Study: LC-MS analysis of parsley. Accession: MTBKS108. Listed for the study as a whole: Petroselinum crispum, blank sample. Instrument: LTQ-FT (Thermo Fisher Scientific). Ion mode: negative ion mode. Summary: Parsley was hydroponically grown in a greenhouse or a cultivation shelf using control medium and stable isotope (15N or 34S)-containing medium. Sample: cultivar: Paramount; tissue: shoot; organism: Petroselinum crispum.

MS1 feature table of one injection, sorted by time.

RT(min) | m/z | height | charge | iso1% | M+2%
45.34 | 345.4938 | 2.1e4 | - | - | -
45.37 | 517.7205 | 9.2e4 | - | - | -
45.37 | 847.2210 | 8.7e4 | - | - | -
45.37 | 750.2109 | 8.4e4 | - | - | -
45.37 | 1053.3480 | 7.2e4 | 1 | 66 | -
45.37 | 560.3254 | 6.1e4 | - | - | -
45.37 | 1333.3437 | 6.1e4 | 2 | 172 | -
45.37 | 552.7616 | 4.5e4 | - | - | -
45.37 | 789.6532 | 3.3e4 | - | - | -
45.37 | 518.0932 | 3.1e4 | - | - | -
45.37 | 921.2539 | 2.8e4 | - | - | -
45.37 | 517.3483 | 2.7e4 | - | - | -
45.37 | 843.4270 | 2.5e4 | - | - | -
45.37 | 1118.8851 | 2.4e4 | - | - | -
45.37 | 480.8152 | 2.4e4 | - | - | -
45.37 | 520.2157 | 2.4e4 | - | - | -
45.37 | 745.5470 | 2.4e4 | - | - | -
45.37 | 516.2346 | 2.3e4 | - | - | -
45.37 | 699.1664 | 2.2e4 | - | - | -
45.37 | 845.4416 | 2.2e4 | - | - | -
45.37 | 449.3820 | 2.1e4 | - | - | -
45.41 | 1316.0097 | 5.7e4 | - | - | -
45.41 | 1411.8698 | 4.5e4 | - | - | -
45.41 | 610.1368 | 3.5e4 | - | - | -
45.45 | 869.2196 | 1.1e5 | - | - | -
45.45 | 1409.2987 | 2.8e4 | 1 | 63 | -
45.45 | 1191.2867 | 2.7e4 | - | - | -
45.45 | 1316.6763 | 2.6e4 | - | - | -
45.45 | 1315.3415 | 2.2e4 | - | - | -
45.48 | 1163.2626 | 1.1e5 | 1 | 57 | 39
45.48 | 1169.3326 | 1.1e5 | 1 | 61 | 24
45.48 | 1105.5097 | 4.1e4 | - | - | -
45.48 | 669.2401 | 3.7e4 | - | - | -
45.48 | 1233.3888 | 2.5e4 | - | - | -
45.51 | 1316.3422 | 4.3e4 | - | - | -
45.51 | 869.7207 | 4.1e4 | - | - | -
45.51 | 949.2262 | 3.2e4 | - | - | -
45.55 | 1017.3462 | 1.2e5 | 1 | 49 | 17
45.55 | 609.1323 | 1.1e5 | 1 | 13 | -
45.55 | 1129.7955 | 7.8e4 | 2 | 104 | -
